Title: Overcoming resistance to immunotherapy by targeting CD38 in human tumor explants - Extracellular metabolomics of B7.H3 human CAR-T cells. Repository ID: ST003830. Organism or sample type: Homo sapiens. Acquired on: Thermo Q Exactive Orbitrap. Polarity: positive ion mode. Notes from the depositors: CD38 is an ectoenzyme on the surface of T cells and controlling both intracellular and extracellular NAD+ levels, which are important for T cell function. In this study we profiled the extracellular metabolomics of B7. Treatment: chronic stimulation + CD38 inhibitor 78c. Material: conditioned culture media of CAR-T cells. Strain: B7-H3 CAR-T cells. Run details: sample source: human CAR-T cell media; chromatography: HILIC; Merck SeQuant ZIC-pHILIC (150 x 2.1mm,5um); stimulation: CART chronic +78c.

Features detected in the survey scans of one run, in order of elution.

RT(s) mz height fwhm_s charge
6 87.092 3.1e5 7 -
24 85.076 8.6e5 5 -
24 103.087 5.0e5 8 -
24 209.104 3.5e5 10 -
25 207.018 3.9e5 112 -
25 193.002 2.5e5 103 -
29 183.088 2.0e5 18 -
50 85.076 8.2e5 5 -
60 85.076 2.0e6 5 -
60 103.087 8.0e5 5 -
60 199.217 2.1e5 53 -
67 211.181 4.9e5 65 1
70 85.076 8.9e5 8 -
76 144.982 5.1e5 107 -
85 123.067 5.8e5 15 -
85 220.119 4.3e5 14 -
85 164.093 4.3e5 15 -
85 206.104 4.1e5 14 -
85 194.104 3.6e5 14 -
85 205.109 3.2e5 38 -
85 232.119 2.9e5 18 -
85 218.104 2.9e5 14 -
85 208.120 2.7e5 14 -
85 142.061 2.6e5 38 -
85 217.120 2.6e5 5 -
85 124.051 2.5e5 18 -
85 216.124 2.3e5 25 -
85 259.130 2.1e5 5 -
86 179.093 8.7e5 38 1
92 137.082 1.6e6 14 -
92 179.126 2.1e5 69 -
95 103.087 1.1e6 5 -
98 371.101 1.8e6 12 1
98 628.193 1.7e6 12 1
98 702.213 1.7e6 9 1
98 554.176 1.5e6 11 1
98 776.232 1.1e6 11 1
98 654.332 1.0e6 11 1
98 463.131 8.8e5 10 1
98 663.454 8.1e5 13 1
98 850.251 7.7e5 12 1
98 680.480 7.6e5 12 1
98 610.184 7.0e5 13 1
98 486.346 6.2e5 13 1
98 638.337 5.6e5 11 1
98 445.120 4.7e5 12 1
98 806.570 4.1e5 14 1
98 355.070 3.8e5 11 -
98 934.641 3.4e5 11 1
98 637.306 3.0e5 9 -
98 248.059 2.8e5 13 -
98 833.242 2.6e5 16 1
98 621.311 2.3e5 9 -
98 832.586 2.2e5 12 1
98 149.045 2.1e5 13 -
98 224.063 2.0e5 12 -
99 391.284 1.9e6 15 1
99 684.203 1.5e6 14 1
99 760.585 1.4e6 15 1
99 223.064 1.3e6 15 -
99 297.082 1.1e6 14 -
99 786.601 7.6e5 14 1
99 808.585 7.1e5 13 1
99 810.600 6.6e5 14 1
99 420.332 5.9e5 12 1
99 480.158 5.5e5 12 1
99 788.616 5.2e5 15 -
99 834.602 5.1e5 14 1
99 836.615 4.4e5 14 1
99 190.072 4.3e5 13 -
99 455.335 4.0e5 13 -
99 660.578 3.9e5 13 1
99 369.352 3.9e5 16 -
99 812.616 3.4e5 14 1
99 924.270 3.2e5 13 1
99 371.352 3.2e5 13 -
99 784.584 3.1e5 13 1
99 688.608 3.0e5 12 1
99 415.342 2.8e5 13 -
99 322.078 2.7e5 17 -
99 591.497 2.7e5 14 -
99 566.303 2.6e5 13 -
99 359.316 2.5e5 14 -
99 298.081 2.4e5 12 -
99 665.533 2.4e5 15 -
99 801.553 2.4e5 9 1
99 732.554 2.3e5 14 -
99 299.062 2.1e5 19 -
100 119.085 1.2e6 5 -
100 389.112 9.9e5 13 1
100 758.221 8.4e5 15 1
100 742.637 7.9e5 9 1
100 399.251 6.9e5 12 1
100 450.379 5.4e5 12 1
100 381.298 4.8e5 14 -
100 782.569 3.3e5 16 1
100 741.640 2.5e5 7 -
101 713.609 5.3e5 10 -
101 614.572 3.4e5 14 1
101 586.541 2.4e5 16 -
102 313.274 5.6e5 14 1
102 331.284 4.7e5 14 -
102 373.295 4.2e5 13 -
102 832.241 3.4e5 17 -
102 341.305 2.7e5 16 -
104 703.575 1.1e6 16 1
104 422.348 9.5e5 14 1
104 427.303 8.7e5 16 1
104 452.285 7.8e5 14 1
104 387.310 7.7e5 16 1
104 685.577 5.3e5 10 -
104 480.316 5.2e5 14 -
104 691.529 3.7e5 12 1
104 758.569 3.4e5 15 -
104 405.321 3.2e5 15 -
104 619.527 2.9e5 20 -
104 701.559 2.7e5 13 -
104 789.619 2.6e5 15 -
105 437.194 1.7e6 15 1
105 355.284 8.2e5 14 1
105 345.264 7.8e5 15 -
105 343.154 7.0e5 15 1
105 390.321 5.8e5 13 1
105 360.180 5.5e5 15 1
105 719.561 5.0e5 10 1
105 457.239 4.7e5 16 -
105 327.232 4.5e5 13 -
105 473.265 4.3e5 14 -
105 770.501 3.5e5 10 1
105 397.201 3.4e5 14 -
105 670.383 2.9e5 10 1
105 357.147 2.5e5 12 -
106 327.253 2.1e6 15 1
106 281.138 1.4e6 17 1
106 275.112 9.0e5 12 -
106 135.080 7.6e5 16 -
106 441.208 6.5e5 14 -
106 484.191 5.5e5 13 1
106 353.266 5.1e5 16 -
106 383.219 4.5e5 15 -
106 535.217 3.3e5 15 -
106 395.277 3.3e5 15 -
106 304.175 2.5e5 12 -
106 357.115 2.3e5 13 -
106 98.984 2.0e5 10 -
107 327.008 1.3e6 12 -
107 329.005 1.2e6 13 -
107 536.212 1.1e6 16 -
107 362.290 1.1e6 14 1
107 367.246 8.3e5 15 1
107 458.234 8.1e5 15 -
107 460.270 8.1e5 16 1
107 387.193 7.7e5 14 1
107 596.364 5.6e5 9 1
107 271.227 5.4e5 12 -
107 331.002 3.8e5 14 -
107 303.232 3.3e5 13 -
107 325.216 2.5e5 12 -
107 624.395 2.1e5 8 -
107 385.235 2.0e5 6 -
108 519.186 2.3e5 12 -
108 220.170 2.1e5 10 -
108 293.209 2.0e5 10 -
109 243.183 5.1e5 15 -
109 159.065 3.3e5 15 -
109 321.242 2.8e5 14 -
109 371.047 2.2e5 10 -
111 118.065 1.7e6 16 1
111 105.033 7.9e5 16 -
111 384.296 4.6e5 10 -
111 453.168 4.6e5 15 -
111 86.096 4.1e5 20 -
111 319.227 4.0e5 13 -
111 171.138 3.8e5 19 -
111 364.196 3.4e5 9 -
111 297.242 3.2e5 13 -
111 518.276 3.0e5 13 -
111 353.079 2.8e5 10 -
111 240.121 2.8e5 7 -
111 361.237 2.7e5 13 -
111 301.216 2.6e5 13 -
111 253.216 2.4e5 10 -
111 147.040 2.3e5 9 -
111 279.232 2.2e5 13 -
111 357.205 2.1e5 7 -
111 442.338 2.1e5 10 -
112 106.014 1.4e6 9 -
112 162.076 1.1e6 10 -
112 316.212 7.1e5 9 -
112 238.180 4.2e5 10 -
112 537.216 3.8e5 14 -
112 269.211 3.3e5 9 -
112 351.180 3.1e5 7 -
112 293.197 2.3e5 9 -
112 396.201 2.2e5 10 -
112 211.169 2.2e5 12 -
113 239.128 8.1e5 7 -
113 320.170 6.8e5 8 -
113 101.060 3.5e5 8 -
113 235.154 3.2e5 6 -
